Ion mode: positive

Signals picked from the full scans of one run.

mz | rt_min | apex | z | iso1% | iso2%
129.995 | 17.69 | 3.9e1 | - | - | -
560.537 | 17.69 | 3.1e1 | - | - | -
802.795 | 17.69 | 3.0e1 | - | - | -
545.498 | 17.69 | 2.1e1 | - | - | -
776.769 | 17.69 | 1.6e1 | - | - | -
443.333 | 17.69 | 1.4e1 | - | - | -
362.935 | 17.70 | 5.8e1 | - | - | -
706.696 | 17.70 | 5.4e1 | - | - | -
616.590 | 17.70 | 4.9e1 | - | - | -
538.548 | 17.70 | 4.5e1 | - | - | -
643.584 | 17.70 | 3.2e1 | - | - | -
574.548 | 17.70 | 2.8e1 | - | - | -
541.560 | 17.70 | 2.7e1 | - | - | -
764.729 | 17.70 | 2.2e1 | - | - | -
569.875 | 17.70 | 1.3e1 | - | - | -
562.534 | 17.71 | 4.3e1 | - | - | -
555.574 | 17.71 | 2.1e1 | - | - | -
602.577 | 17.72 | 4.8e1 | - | - | -
629.577 | 17.72 | 3.8e1 | - | - | -
702.693 | 17.72 | 3.6e1 | - | - | -
683.629 | 17.72 | 2.5e1 | - | - | -
518.485 | 17.72 | 1.9e1 | - | - | -
809.857 | 17.72 | 1.6e1 | - | - | -
674.659 | 17.72 | 5.2e1 | - | - | -
645.603 | 17.72 | 5.0e1 | - | - | -
548.530 | 17.72 | 4.1e1 | - | - | -
617.595 | 17.72 | 4.1e1 | - | - | -
587.524 | 17.72 | 3.8e1 | - | - | -
520.490 | 17.72 | 2.4e1 | - | - | -
605.579 | 17.73 | 4.8e1 | - | - | -
690.696 | 17.73 | 4.6e1 | - | - | -
577.555 | 17.73 | 4.5e1 | - | - | -
526.536 | 17.73 | 4.3e1 | - | - | -
659.624 | 17.73 | 4.2e1 | - | - | -
677.686 | 17.73 | 3.4e1 | - | - | -
672.649 | 17.73 | 3.3e1 | - | - | -
684.649 | 17.73 | 3.2e1 | - | - | -
532.499 | 17.73 | 2.4e1 | - | - | -
585.508 | 17.73 | 2.1e1 | - | - | -
326.890 | 17.73 | 2.1e1 | - | - | -
495.469 | 17.73 | 1.2e1 | - | - | -
583.499 | 17.73 | 1.2e1 | - | - | -
554.565 | 17.74 | 5.6e1 | - | - | -
646.633 | 17.74 | 5.4e1 | - | - | -
607.603 | 17.74 | 5.0e1 | - | - | -
537.531 | 17.74 | 3.5e1 | - | - | -
600.550 | 17.74 | 3.2e1 | - | - | -
724.686 | 17.74 | 2.6e1 | - | - | -
573.521 | 17.74 | 2.6e1 | - | - | -
557.491 | 17.74 | 2.2e1 | - | - | -
727.683 | 17.74 | 1.9e1 | - | - | -
304.987 | 17.74 | 1.5e1 | - | - | -
582.611 | 17.75 | 5.4e1 | - | - | -
649.639 | 17.75 | 4.6e1 | - | - | -
657.614 | 17.75 | 3.6e1 | - | - | -
539.544 | 17.75 | 2.9e1 | - | - | -
569.592 | 17.75 | 2.7e1 | - | - | -
540.566 | 17.76 | 4.8e1 | - | - | -
676.672 | 17.76 | 4.6e1 | - | - | -
273.177 | 17.76 | 3.6e1 | - | - | -
694.674 | 17.76 | 3.2e1 | - | - | -
746.745 | 17.76 | 2.4e1 | - | - | -
511.505 | 17.76 | 1.9e1 | - | - | -
742.698 | 17.76 | 1.8e1 | - | - | -
530.841 | 17.76 | 1.7e1 | - | - | -
721.739 | 17.76 | 1.4e1 | - | - | -
635.641 | 17.77 | 5.5e1 | - | - | -
595.601 | 17.77 | 4.8e1 | - | - | -
565.557 | 17.77 | 3.8e1 | - | - | -
563.531 | 17.77 | 3.4e1 | - | - | -
534.504 | 17.77 | 3.2e1 | - | - | -
673.650 | 17.77 | 3.0e1 | - | - | -
570.618 | 17.77 | 2.5e1 | - | - | -
598.841 | 17.77 | 1.6e1 | - | - | -
660.651 | 17.77 | 5.4e1 | - | - | -
641.583 | 17.77 | 3.6e1 | - | - | -
703.669 | 17.77 | 2.9e1 | - | - | -
583.606 | 17.77 | 2.6e1 | - | - | -
145.991 | 17.77 | 2.3e1 | - | - | -
545.489 | 17.77 | 1.9e1 | - | - | -
559.519 | 17.79 | 2.8e1 | - | - | -
699.630 | 17.79 | 1.7e1 | - | - | -
484.499 | 17.79 | 1.3e1 | - | - | -
754.729 | 17.79 | 1.2e1 | - | - | -
623.642 | 17.80 | 4.0e1 | - | - | -
627.652 | 17.81 | 2.5e1 | - | - | -
107.966 | 17.82 | 4.4e1 | - | - | -
488.817 | 17.83 | 5.2e1 | - | - | -
117.966 | 17.83 | 4.3e1 | - | - | -
158.008 | 17.83 | 2.4e1 | - | - | -
446.722 | 17.86 | 2.8e1 | - | - | -
214.900 | 17.87 | 3.1e1 | - | - | -
354.841 | 17.88 | 3.2e1 | - | - | -
212.896 | 17.88 | 1.5e1 | - | - | -
174.962 | 17.88 | 5.1e1 | - | - | -
225.919 | 17.88 | 1.1e1 | - | - | -
133.936 | 17.89 | 5.0e1 | - | - | -
117.939 | 17.89 | 2.3e1 | - | - | -
139.930 | 17.89 | 2.1e1 | - | - | -
140.960 | 17.91 | 2.3e1 | - | - | -
137.993 | 17.91 | 2.1e1 | - | - | -
153.012 | 17.91 | 1.6e1 | - | - | -
112.966 | 17.92 | 5.1e1 | - | - | -
172.001 | 17.92 | 4.9e1 | - | - | -
275.901 | 17.92 | 4.7e1 | - | - | -
163.998 | 17.93 | 2.0e1 | - | - | -
121.971 | 17.93 | 9.1e0 | - | - | -
538.760 | 17.93 | 8.1e0 | - | - | -
421.815 | 17.94 | 2.4e1 | - | - | -
109.026 | 17.94 | 2.2e1 | - | - | -
151.957 | 17.94 | 2.1e1 | - | - | -
110.527 | 17.94 | 4.2e1 | - | - | -
291.873 | 17.94 | 2.0e1 | - | - | -
494.823 | 17.95 | 3.3e1 | - | - | -
148.477 | 17.95 | 1.0e1 | - | - | -
305.900 | 17.96 | 2.1e1 | - | - | -
127.975 | 17.96 | 1.8e1 | - | - | -
217.864 | 17.96 | 1.2e1 | - | - | -
169.986 | 17.97 | 4.6e1 | - | - | -
155.998 | 17.97 | 2.9e1 | - | - | -
273.896 | 17.97 | 1.7e1 | - | - | -
364.810 | 17.97 | 1.3e1 | - | - | -
244.880 | 17.98 | 2.0e1 | - | - | -
125.475 | 17.98 | 1.4e1 | - | - | -
187.967 | 17.98 | 8.1e0 | - | - | -
110.523 | 17.99 | 3.8e1 | - | - | -
260.884 | 17.99 | 2.9e1 | - | - | -
261.882 | 17.99 | 1.5e1 | - | - | -
412.773 | 17.99 | 1.3e1 | - | - | -
409.810 | 17.99 | 1.8e1 | - | - | -
136.468 | 17.99 | 1.5e1 | - | - | -
296.860 | 17.99 | 1.3e1 | - | - | -
313.911 | 17.99 | 1.0e1 | - | - | -
289.892 | 17.99 | 9.1e0 | - | - | -
117.944 | 18.00 | 2.2e1 | - | - | -
102.099 | 18.00 | 1.3e1 | - | - | -
100.516 | 18.01 | 1.9e1 | - | - | -
180.996 | 18.01 | 1.8e1 | - | - | -
103.962 | 18.01 | 1.3e1 | - | - | -
165.988 | 18.01 | 1.0e1 | - | - | -
145.991 | 18.01 | 9.3e0 | - | - | -
263.882 | 18.02 | 4.3e1 | - | - | -
183.990 | 18.02 | 2.8e1 | - | - | -
218.871 | 18.02 | 1.2e1 | - | - | -
156.005 | 18.03 | 3.2e1 | - | - | -
270.900 | 18.03 | 2.1e1 | - | - | -
297.896 | 18.03 | 1.2e1 | - | - | -
127.975 | 18.03 | 1.1e1 | - | - | -
145.938 | 18.04 | 2.7e1 | - | - | -
259.902 | 18.05 | 5.5e1 | - | - | -
597.657 | 18.05 | 1.6e1 | - | - | -
554.731 | 18.05 | 9.1e0 | - | - | -
247.880 | 18.05 | 2.0e1 | - | - | -
299.911 | 18.06 | 2.4e1 | - | - | -
185.923 | 18.06 | 1.6e1 | - | - | -
185.992 | 18.08 | 4.0e1 | - | - | -
276.912 | 18.08 | 2.8e1 | - | - | -
102.094 | 18.08 | 1.4e1 | - | - | -
275.898 | 18.09 | 3.0e1 | - | - | -
480.727 | 18.09 | 2.6e1 | - | - | -
263.876 | 18.10 | 4.5e1 | - | - | -
140.962 | 18.10 | 2.2e1 | - | - | -
117.938 | 18.11 | 1.2e1 | - | - | -
126.978 | 18.11 | 1.2e1 | - | - | -
259.904 | 18.12 | 4.2e1 | - | - | -
453.790 | 18.12 | 3.4e1 | - | - | -
318.801 | 18.12 | 3.1e1 | - | - | -
165.455 | 18.12 | 1.0e1 | - | - | -
143.968 | 18.13 | 5.0e1 | - | - | -
276.904 | 18.13 | 2.9e1 | - | - | -
230.895 | 18.14 | 1.3e1 | - | - | -
414.756 | 18.14 | 1.2e1 | - | - | -
244.877 | 18.15 | 2.7e1 | - | - | -
125.967 | 18.15 | 1.2e1 | - | - | -
100.515 | 18.16 | 1.7e1 | - | - | -
248.867 | 18.16 | 1.0e1 | - | - | -
139.003 | 18.16 | 9.1e0 | - | - | -
149.962 | 18.16 | 2.8e1 | - | - | -
183.994 | 18.16 | 1.6e1 | - | - | -
108.970 | 18.16 | 8.1e0 | - | - | -
111.975 | 18.17 | 5.6e1 | - | - | -
147.973 | 18.18 | 1.7e1 | - | - | -
169.981 | 18.18 | 1.4e1 | - | - | -
364.809 | 18.19 | 1.4e1 | - | - | -
101.973 | 18.19 | 9.1e0 | - | - | -
435.724 | 18.20 | 8.8e0 | - | - | -
112.962 | 18.21 | 1.8e1 | - | - | -
102.096 | 18.21 | 1.4e1 | - | - | -
263.873 | 18.22 | 2.8e1 | - | - | -
156.012 | 18.22 | 2.2e1 | - | - | -
108.966 | 18.22 | 1.1e1 | - | - | -
143.964 | 18.25 | 4.1e1 | - | - | -
259.896 | 18.25 | 2.7e1 | - | - | -
408.799 | 18.26 | 4.4e1 | - | - | -
193.932 | 18.26 | 1.8e1 | - | - | -
244.880 | 18.27 | 1.7e1 | - | - | -
509.744 | 18.27 | 1.6e1 | - | - | -
137.969 | 18.28 | 9.1e0 | - | - | -
241.897 | 18.30 | 1.7e1 | - | - | -
143.970 | 18.32 | 5.3e1 | - | - | -
